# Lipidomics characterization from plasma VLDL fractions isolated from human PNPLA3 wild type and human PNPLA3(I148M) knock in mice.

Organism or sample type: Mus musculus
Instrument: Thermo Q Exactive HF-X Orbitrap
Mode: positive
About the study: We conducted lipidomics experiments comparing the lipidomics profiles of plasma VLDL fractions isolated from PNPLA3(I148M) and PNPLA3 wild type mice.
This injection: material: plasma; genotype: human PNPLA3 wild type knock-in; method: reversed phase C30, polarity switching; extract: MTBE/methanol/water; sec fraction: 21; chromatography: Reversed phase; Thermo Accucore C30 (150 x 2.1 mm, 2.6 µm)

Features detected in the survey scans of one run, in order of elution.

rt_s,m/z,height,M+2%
1257,230.6986,5.3e5,-
1257,230.9421,4.9e5,-
1257,964.8282,4.0e5,-
1257,705.5867,3.8e5,-
1257,309.2279,3.7e5,-
1257,393.3328,3.5e5,-
1257,964.9109,3.1e5,-
1257,837.5910,1.9e5,-
1257,240.1706,1.8e5,-
1258,990.8299,3.5e5,-
1258,230.9495,3.5e5,-
1258,510.4041,3.2e5,-
1258,752.5207,3.0e5,-
1258,978.8183,4.2e5,-
1258,276.1067,3.3e5,-
1258,243.1565,3.0e5,-
1258,293.2699,2.4e5,-
1258,294.1551,2.3e5,-
1258,725.6884,2.3e5,-
1258,453.3252,1.7e5,-
1259,957.8247,4.8e5,-
1259,315.1776,3.9e5,-
1259,963.8149,2.3e5,-
1259,325.1614,2.3e5,-
1259,295.2492,2.2e5,-
1259,235.1301,1.9e5,-
1259,327.1776,1.8e5,-
1259,286.2376,1.7e5,-
1259,329.1935,1.6e5,-
1260,362.1509,5.0e5,-
1260,406.3292,3.5e5,-
1260,979.7712,2.6e5,-
1260,751.6330,1.7e5,-
1260,325.1983,1.6e5,-
1261,310.2350,4.6e5,-
1261,344.1762,2.7e5,-
1261,378.3209,1.8e5,-
1262,705.6384,5.3e5,-
1262,679.5752,5.0e5,-
1262,215.1255,3.9e5,-
1262,281.1221,3.1e5,-
1262,685.4364,3.0e5,-
1262,409.3122,2.6e5,-
1262,443.1831,2.5e5,-
1262,381.1495,1.8e5,-
1262,261.2423,1.7e5,-
1263,839.7108,5.5e5,-
1263,722.5890,4.0e5,-
1263,905.7933,2.9e5,-
1263,283.2245,2.8e5,-
1264,517.2566,3.3e5,-
1264,223.1174,3.3e5,-
1264,906.7970,3.0e5,-
1264,213.1098,2.9e5,-
1264,709.6141,2.8e5,-
1264,659.6036,2.1e5,-
1264,219.1450,2.1e5,-
1264,268.1761,2.0e5,-
1264,477.4785,1.6e5,-
1265,399.3082,4.2e5,-
1265,413.2663,3.5e5,-
1265,299.1097,3.4e5,-
1265,341.2663,3.1e5,-
1265,207.0853,2.8e5,-
1265,244.1404,2.5e5,-
1265,759.6742,2.4e5,-
1265,689.6930,2.0e5,-
1266,275.1234,4.2e5,-
1266,945.7265,3.2e5,-
1266,231.1953,2.6e5,-
1266,226.0991,2.5e5,-
1266,272.1548,2.4e5,-
1266,766.7193,1.9e5,-
1266,281.1599,1.9e5,-
1266,409.1980,1.7e5,-
1266,760.6675,4.3e5,-
1266,688.6393,4.1e5,-
1266,992.8457,2.5e5,-
1266,313.1166,2.3e5,-
1266,231.4463,2.1e5,-
1266,239.0802,1.8e5,-
1266,343.2241,1.7e5,-
1266,406.2934,1.7e5,-
1266,210.0985,1.6e5,-
1266,243.1815,1.5e5,-
1267,224.6916,5.4e5,-
1267,739.5744,4.4e5,-
1267,374.3028,4.1e5,-
1267,224.6983,3.7e5,-
1267,227.1003,3.7e5,-
1267,746.6606,3.3e5,-
1267,224.9424,3.3e5,-
1267,248.1353,3.3e5,-
1267,966.8296,3.2e5,-
1267,365.1358,2.9e5,-
1267,421.3516,2.9e5,-
1267,954.8167,2.6e5,-
1267,235.1552,2.6e5,-
1267,224.9491,2.3e5,-
1267,645.6661,2.0e5,-
